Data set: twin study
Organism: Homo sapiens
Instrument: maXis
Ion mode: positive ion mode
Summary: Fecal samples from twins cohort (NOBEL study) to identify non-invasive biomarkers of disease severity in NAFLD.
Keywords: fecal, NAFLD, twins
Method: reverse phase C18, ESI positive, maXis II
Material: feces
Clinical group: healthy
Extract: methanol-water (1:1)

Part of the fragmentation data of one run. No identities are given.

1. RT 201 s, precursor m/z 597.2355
Peak m/z	170.080	242.130	268.099	286.172	326.138	345.181	418.657	521.185	595.354	597.240
Int.	15	14	18	21	20	48	14	15	42	100

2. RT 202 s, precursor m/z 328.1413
Peak m/z	179.059	208.100	209.103	238.108	245.121	268.117	275.130	298.131	299.136	328.140
Int.	5	12	10	18	7	11	9	87	8	100

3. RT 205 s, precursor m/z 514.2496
Peak m/z	253.114	262.098	279.129	280.131	294.153	295.154	395.212	396.215	397.212	514.247
Int.	4	4	72	14	18	9	100	19	3	17

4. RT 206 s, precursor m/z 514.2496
Peak m/z	252.102	253.112	279.092	279.128	280.131	294.151	295.159	395.213	396.216	514.250
Int.	4	5	3	45	17	13	5	100	25	14

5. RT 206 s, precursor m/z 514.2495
Peak m/z	143.071	252.104	279.126	280.133	294.155	378.184	395.214	396.219	404.161	514.249
Int.	6	8	69	17	15	14	100	31	9	30

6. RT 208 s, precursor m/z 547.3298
Peak m/z	197.115	198.117	255.149	256.154	271.143	318.163	334.194	422.243	423.247	547.330
Int.	9	9	61	21	7	9	11	63	17	100

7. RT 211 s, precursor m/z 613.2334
Peak m/z	423.112	424.115	456.112	457.119	462.139	481.157	570.184	571.185	572.198	613.235
Int.	44	10	6	6	23	14	18	14	7	100

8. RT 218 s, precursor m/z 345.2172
Peak m/z	146.057	147.051	160.062	184.073	185.078	202.091	219.077	284.199	285.197	345.218
Int.	38	16	23	31	29	12	21	14	86	100

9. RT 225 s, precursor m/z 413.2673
Peak m/z	109.096	183.841	203.081	240.102	271.232	277.231	279.208	284.063	357.278	413.268
Int.	14	11	11	10	10	10	11	11	10	100

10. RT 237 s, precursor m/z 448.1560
Peak m/z	108.043	110.059	123.022	165.069	196.078	214.070	215.072	295.106	320.113	360.111
Int.	38	23	100	17	22	46	24	25	22	41

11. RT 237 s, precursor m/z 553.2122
Peak m/z	402.114	403.112	423.101	423.132	438.135	451.174	510.157	510.209	511.159	553.215
Int.	34	7	4	4	5	4	41	4	21	100

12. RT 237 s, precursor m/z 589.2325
Peak m/z	109.046	123.023	183.057	292.111	323.137	438.207	454.203	459.174	573.241	589.235
Int.	19	16	16	18	21	19	16	38	33	100

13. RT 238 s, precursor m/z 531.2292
Peak m/z	234.082	251.122	362.121	378.186	380.130	394.182	395.183	396.191	489.179	490.184
Int.	16	18	16	52	30	100	25	16	67	21

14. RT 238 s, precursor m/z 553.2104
Peak m/z	402.109	403.123	412.249	452.210	456.109	495.148	510.161	511.168	528.671	553.211
Int.	37	8	4	5	4	4	32	18	6	100

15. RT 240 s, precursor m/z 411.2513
Peak m/z	159.091	200.156	219.054	263.108	273.128	276.109	304.144	339.227	370.202	411.252
Int.	9	11	10	10	9	10	10	11	10	100

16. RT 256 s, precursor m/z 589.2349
Peak m/z	86.099	185.080	201.071	324.142	333.098	446.214	459.175	480.176	545.317	589.234
Int.	15	35	16	16	15	18	24	20	24	100

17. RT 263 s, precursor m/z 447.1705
Peak m/z	197.077	212.085	214.103	240.081	282.130	294.130	310.121	341.119	360.102	447.172
Int.	29	52	25	100	65	30	57	26	50	54

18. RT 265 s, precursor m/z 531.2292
Peak m/z	294.130	378.186	380.130	394.181	395.182	467.215	485.228	489.183	513.221	531.227
Int.	9	12	11	100	14	8	10	19	12	8

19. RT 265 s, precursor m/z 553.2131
Peak m/z	375.125	400.127	402.116	403.116	418.171	510.155	511.162	529.677	551.225	553.211
Int.	10	9	24	6	4	13	9	4	5	100

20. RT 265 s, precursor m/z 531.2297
Peak m/z	249.105	376.170	378.187	380.129	394.182	395.183	485.220	489.179	513.225	531.230
Int.	9	14	14	10	100	20	12	13	9	14

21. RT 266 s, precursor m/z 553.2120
Peak m/z	170.019	375.129	402.105	403.115	403.142	492.139	510.154	511.143	551.228	553.210
Int.	9	10	18	10	9	9	40	11	12	100

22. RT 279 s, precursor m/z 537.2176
Peak m/z	402.109	404.111	407.117	408.120	423.146	435.146	494.163	495.164	496.171	537.215
Int.	23	3	12	5	3	3	49	9	2	100

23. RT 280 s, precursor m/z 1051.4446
Peak m/z	402.113	407.118	417.170	418.179	494.161	495.166	496.168	537.216	538.219	539.224
Int.	19	5	4	5	70	33	5	100	27	4

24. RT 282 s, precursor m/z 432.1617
Peak m/z	92.050	123.024	180.081	185.071	197.078	198.070	269.062	295.110	344.108	345.111
Int.	13	100	17	13	20	43	32	21	56	15

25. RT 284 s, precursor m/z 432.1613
Peak m/z	123.023	197.078	198.070	213.069	240.077	269.063	295.112	304.115	313.127	344.106
Int.	100	26	16	13	13	28	19	18	13	62

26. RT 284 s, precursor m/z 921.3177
Peak m/z	229.925	247.934	321.932	454.143	455.140	470.139	472.154	565.955	677.975	789.985
Int.	20	53	19	100	24	39	73	17	26	20

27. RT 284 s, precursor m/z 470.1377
Peak m/z	79.050	154.943	190.961	196.067	230.082	290.929	342.090	448.270	454.146	470.140
Int.	5	14	8	8	36	6	16	6	10	100

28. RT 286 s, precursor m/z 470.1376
Peak m/z	79.047	93.071	182.025	215.901	230.077	264.050	342.081	382.075	426.144	470.139
Int.	7	6	7	6	27	8	9	6	7	100

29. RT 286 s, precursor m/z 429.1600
Peak m/z	105.034	120.043	148.038	162.090	210.070	211.079	212.088	240.082	411.153	429.159
Int.	19	30	25	30	38	17	25	28	24	100

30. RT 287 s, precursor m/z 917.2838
Peak m/z	228.908	229.921	230.076	242.077	247.937	454.303	470.138	471.143	677.974	789.994
Int.	10	18	14	13	33	11	100	34	33	29

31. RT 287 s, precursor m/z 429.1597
Peak m/z	123.022	148.038	162.090	210.072	216.096	294.130	326.284	338.117	411.157	429.161
Int.	12	17	19	11	11	15	10	12	15	100

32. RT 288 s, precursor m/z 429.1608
Peak m/z	123.023	165.072	251.108	264.117	266.132	294.127	320.110	338.120	411.143	429.161
Int.	24	8	9	20	12	29	17	23	8	100

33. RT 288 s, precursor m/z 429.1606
Peak m/z	123.023	136.039	185.075	264.117	266.134	292.111	294.128	320.107	338.117	429.161
Int.	18	8	12	16	14	10	40	22	20	100

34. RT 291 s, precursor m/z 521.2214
Peak m/z	86.067	165.075	175.152	184.069	190.907	210.990	289.165	339.289	379.217	521.225
Int.	10	11	7	18	7	9	9	8	8	100

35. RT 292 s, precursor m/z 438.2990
Peak m/z	155.012	266.284	284.296	285.300	364.261	395.078	408.104	419.150	420.290	438.300
Int.	8	32	28	11	7	7	8	7	20	100

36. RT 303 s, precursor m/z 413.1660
Peak m/z	123.024	165.070	185.075	264.118	265.127	266.135	294.128	320.107	338.120	413.167
Int.	15	7	11	12	6	11	31	16	23	100

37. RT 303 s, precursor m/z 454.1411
Peak m/z	214.057	214.085	215.086	251.049	263.045	315.114	326.099	335.103	338.088	454.143
Int.	3	17	2	5	7	3	3	4	5	100

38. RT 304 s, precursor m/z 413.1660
Peak m/z	123.024	185.075	264.118	266.133	294.129	295.132	320.109	338.120	339.117	413.165
Int.	11	12	13	15	29	5	15	23	5	100

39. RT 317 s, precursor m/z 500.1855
Peak m/z	124.038	125.039	214.084	335.105	454.144	455.150	456.161	480.320	498.313	500.186
Int.	26	7	22	5	100	16	9	5	7	14

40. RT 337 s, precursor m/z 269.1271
Peak m/z	202.102	218.113	228.113	229.125	230.110	239.117	240.118	251.119	252.122	269.130
Int.	7	8	23	12	35	100	8	25	7	51

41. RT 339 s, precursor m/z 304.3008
Peak m/z	80.050	81.052	109.099	111.079	137.056	147.124	156.078	177.017	304.302
Int.	21	7	7	6	7	8	11	5	100

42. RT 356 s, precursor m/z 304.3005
Peak m/z	80.047	129.035	165.004	166.165	206.928	286.204	302.277	304.302
Int.	14	6	4	7	6	7	3	100

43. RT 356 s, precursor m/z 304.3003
Peak m/z	75.946	80.049	187.101	236.878	291.170	304.301
Int.	6	16	4	7	5	100

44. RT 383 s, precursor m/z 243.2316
Peak m/z	85.107	95.089	97.102	121.085	139.109	173.156	177.170	201.182	205.194	243.233
Int.	6	7	10	6	6	6	7	6	14	100

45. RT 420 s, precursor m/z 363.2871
Peak m/z	140.949	287.201	320.321	339.218	348.148	361.225	363.286
Int.	7	14	6	8	7	7	100

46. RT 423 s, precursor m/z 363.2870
Peak m/z	177.079	282.100	339.240	363.287
Int.	4	4	5	100

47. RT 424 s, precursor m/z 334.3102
Peak m/z	81.075	95.082	121.101	140.102	165.051	214.996	236.099	253.100	275.236	334.313
Int.	6	12	6	10	6	5	6	7	13	100

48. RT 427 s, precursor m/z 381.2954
Peak m/z	130.997	153.023	212.130	225.069	229.062	269.104	338.351	339.189	357.192	381.299
Int.	7	6	5	6	8	8	6	12	8	100

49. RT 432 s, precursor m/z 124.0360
Peak m/z	94.027	107.062	124.038
Int.	48	85	100

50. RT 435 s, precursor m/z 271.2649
Peak m/z	83.049	85.101	107.084	125.100	131.113	150.133	157.087	167.144	167.181	271.265
Int.	6	17	5	8	7	5	5	6	5	100

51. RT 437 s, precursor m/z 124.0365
Peak m/z	84.046	124.036
Int.	36	100

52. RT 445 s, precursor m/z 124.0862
Peak m/z	107.058	124.087
Int.	6	100

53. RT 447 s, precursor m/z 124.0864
Peak m/z	123.078	123.964	123.985	124.031	124.087	124.124
Int.	6	14	4	6	100	4

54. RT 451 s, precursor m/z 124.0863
Peak m/z	107.059	124.086
Int.	4	100

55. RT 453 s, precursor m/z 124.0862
Peak m/z	89.001	124.086
Int.	3	100

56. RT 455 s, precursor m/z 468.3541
Peak m/z	108.094	167.065	175.125	191.098	217.132	321.220	378.360	465.372	466.373	468.357
Int.	7	6	5	6	6	6	9	16	11	100

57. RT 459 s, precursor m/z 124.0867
Peak m/z	123.094	123.658	123.688	124.036	124.087
Int.	14	5	6	13	100

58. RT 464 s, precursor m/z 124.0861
Peak m/z	123.073	124.026	124.086
Int.	12	9	100

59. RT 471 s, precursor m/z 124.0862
Peak m/z	94.523	124.086
Int.	6	100

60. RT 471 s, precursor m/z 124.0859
Peak m/z	84.044	124.087
Int.	7	100

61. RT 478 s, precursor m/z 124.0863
Peak m/z	83.057	124.086
Int.	16	100

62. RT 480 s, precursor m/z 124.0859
Peak m/z	83.058	124.086
Int.	15	100

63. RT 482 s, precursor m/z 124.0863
Peak m/z	84.057	124.086
Int.	4	100

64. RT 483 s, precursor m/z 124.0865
Peak m/z	106.032	124.087
Int.	11	100

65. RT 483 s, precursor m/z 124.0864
Peak m/z	83.060	124.087
Int.	13	100

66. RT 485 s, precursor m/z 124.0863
Peak m/z	123.091	123.966	124.036	124.086
Int.	15	5	7	100

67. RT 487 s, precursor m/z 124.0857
Peak m/z	82.072	107.057	124.086
Int.	11	7	100

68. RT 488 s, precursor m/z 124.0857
Peak m/z	83.056	84.043	95.083	107.063	124.086
Int.	4	5	4	7	100

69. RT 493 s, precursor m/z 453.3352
Peak m/z	123.038	187.036	188.009	188.041	189.053	205.047	225.057	385.061	450.412	453.334
Int.	2	100	2	4	2	6	3	3	2	80

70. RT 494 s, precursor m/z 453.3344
Peak m/z	112.073	140.989	187.034	205.052	228.065	255.150	451.186	451.315	451.393	453.334
Int.	8	8	54	13	9	9	9	10	7	100

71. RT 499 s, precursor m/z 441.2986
Peak m/z	137.058	171.139	251.130	311.058	315.142	316.159	327.186	398.217	439.231	441.303
Int.	8	10	10	9	13	9	8	8	21	100

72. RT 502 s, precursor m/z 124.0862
Peak m/z	122.969	123.038	123.094	123.965	124.034	124.088
Int.	3	2	13	3	12	100

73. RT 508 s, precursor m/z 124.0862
Peak m/z	123.090	123.957	124.086
Int.	25	5	100

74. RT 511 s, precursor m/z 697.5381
Peak m/z	95.087	135.115	235.157	323.256	358.277	359.282	397.273	412.283	414.300	697.543
Int.	5	5	3	15	3	4	3	7	4	100

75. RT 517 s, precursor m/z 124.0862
Peak m/z	83.057	124.086
Int.	4	100

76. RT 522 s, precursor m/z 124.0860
Peak m/z	83.061	124.088
Int.	15	100

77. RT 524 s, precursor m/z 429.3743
Peak m/z	109.098	163.111	165.091	167.066	191.097	193.089	205.124	219.136	275.206	429.374
Int.	7	8	58	8	8	7	9	6	8	100

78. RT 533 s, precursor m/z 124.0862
Peak m/z	83.061	124.086
Int.	11	100

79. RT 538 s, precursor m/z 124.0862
Peak m/z	83.058	124.086
Int.	12	100

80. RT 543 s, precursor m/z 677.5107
Peak m/z	145.109	348.253	435.279	436.283	572.475	590.477	591.485	659.523	660.498	677.511
Int.	4	3	3	3	4	15	4	4	3	100

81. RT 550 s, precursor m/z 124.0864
Peak m/z	83.058	124.087
Int.	2	100

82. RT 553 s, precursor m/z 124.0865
Peak m/z	84.043	124.086
Int.	5	100

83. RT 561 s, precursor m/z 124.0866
Peak m/z	83.061	124.086
Int.	16	100

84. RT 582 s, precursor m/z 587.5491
Peak m/z	151.987	161.130	207.068	209.081	239.254	254.111	279.138	286.139	585.560	587.551
Int.	1	1	1	1	1	1	2	1	1	100

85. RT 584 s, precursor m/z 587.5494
Peak m/z	221.120	251.125	269.139	360.346	417.124	487.397	555.474	584.507	585.451	587.554
Int.	3	4	3	3	3	3	3	4	4	100

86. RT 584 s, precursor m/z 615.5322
Peak m/z	90.976	172.011	255.120	282.279	333.273	478.838	549.564	613.420	613.561	615.533
Int.	1	1	1	1	2	1	1	1	1	100

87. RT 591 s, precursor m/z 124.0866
Peak m/z	108.059	124.088
Int.	5	100

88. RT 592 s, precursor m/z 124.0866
Peak m/z	97.076	124.086
Int.	5	100

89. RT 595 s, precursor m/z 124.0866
Peak m/z	83.061	124.087
Int.	4	100
